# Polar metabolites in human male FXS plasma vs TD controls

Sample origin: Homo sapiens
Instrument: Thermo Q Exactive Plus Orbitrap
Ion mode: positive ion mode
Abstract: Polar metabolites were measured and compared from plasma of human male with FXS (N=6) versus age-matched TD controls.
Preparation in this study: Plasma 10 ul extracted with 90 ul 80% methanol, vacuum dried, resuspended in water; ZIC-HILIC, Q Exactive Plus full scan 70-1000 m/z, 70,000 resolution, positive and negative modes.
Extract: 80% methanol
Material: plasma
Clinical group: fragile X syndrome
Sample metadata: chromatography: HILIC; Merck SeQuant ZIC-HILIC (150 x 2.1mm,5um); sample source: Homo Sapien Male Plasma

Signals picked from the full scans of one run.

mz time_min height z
138.102 4.46 9.8e5 -
173.092 4.51 1.0e6 -
114.061 4.56 1.5e6 -
152.022 4.58 1.4e6 -
114.070 4.60 2.4e6 1
171.076 4.60 1.5e6 -
114.027 4.60 5.4e5 -
115.063 4.63 4.6e6 -
136.062 4.63 4.0e6 -
136.048 4.63 3.5e6 -
114.066 4.65 4.7e8 1
227.125 4.65 2.2e7 1
115.069 4.65 2.1e7 1
249.107 4.65 8.9e5 -
115.063 4.68 5.5e6 1
127.123 4.70 1.3e6 -
166.072 4.70 9.4e5 -
114.057 4.70 7.4e5 -
114.055 4.70 5.9e5 -
218.138 4.72 5.9e6 1
114.073 4.72 9.8e5 -
114.058 4.72 7.4e5 -
114.077 4.72 6.6e5 -
114.075 4.72 6.4e5 -
215.139 4.75 7.0e5 -
103.054 4.77 1.1e6 1
114.079 4.77 7.0e5 -
105.102 4.80 2.5e6 -
120.081 4.82 1.9e7 1
123.055 4.82 2.8e6 -
103.054 4.82 1.5e6 1
126.101 4.82 1.2e6 -
166.086 4.84 2.0e7 1
86.060 4.84 8.0e5 -
88.076 4.87 5.3e6 -
113.108 4.87 2.1e6 -
175.108 4.87 1.6e6 -
172.106 4.87 1.5e6 -
158.117 4.87 9.2e5 -
241.154 4.87 7.6e5 1
180.138 4.87 6.2e5 -
118.065 4.87 6.2e5 -
72.081 4.89 9.2e5 -
146.081 4.89 7.5e5 -
230.158 4.89 7.0e5 -
90.092 4.94 1.1e6 -
127.087 4.94 6.8e5 -
229.154 4.96 5.2e6 -
125.071 4.96 2.3e6 -
194.102 4.96 1.8e6 -
131.118 4.96 1.6e6 -
140.118 4.96 1.1e6 -
95.061 4.96 1.1e6 -
137.046 4.96 9.0e5 -
145.133 4.96 7.0e5 -
118.086 4.99 1.9e7 -
136.062 4.99 7.2e6 -
141.066 4.99 5.9e6 1
138.102 4.99 1.4e6 -
161.128 4.99 1.4e6 1
115.087 4.99 1.2e6 1
112.087 4.99 6.2e5 -
156.042 4.99 6.2e5 -
88.076 5.01 6.6e6 -
123.055 5.03 3.1e6 -
122.081 5.06 8.2e6 -
105.102 5.06 5.1e6 -
113.107 5.08 3.2e6 -
137.046 5.08 1.9e6 1
95.061 5.08 1.1e6 -
250.050 5.08 7.9e5 -
173.128 5.08 6.2e5 -
72.081 5.11 1.1e6 -
88.076 5.13 6.6e6 1
104.118 5.15 1.3e6 -
74.097 5.18 5.0e6 -
73.077 5.20 6.9e5 -
247.166 5.20 6.3e5 -
144.119 5.25 7.5e5 -
144.095 5.27 1.9e6 -
144.093 5.27 9.2e5 -
144.119 5.27 8.2e5 -
144.086 5.27 7.5e5 -
144.111 5.27 7.0e5 -
144.090 5.30 6.6e5 -
209.092 5.30 5.6e5 -
74.097 5.32 5.0e6 -
309.178 5.32 1.2e6 1
144.102 5.34 4.2e8 1
145.105 5.34 3.1e7 1
132.102 5.34 2.2e7 1
86.097 5.34 1.2e7 -
287.196 5.34 1.8e6 1
182.058 5.34 1.7e6 1
325.152 5.34 8.6e5 -
146.060 5.34 5.8e5 -
126.103 5.34 5.6e5 -
76.076 5.37 8.5e5 -
138.102 5.41 1.6e6 -
247.201 5.41 6.8e5 -
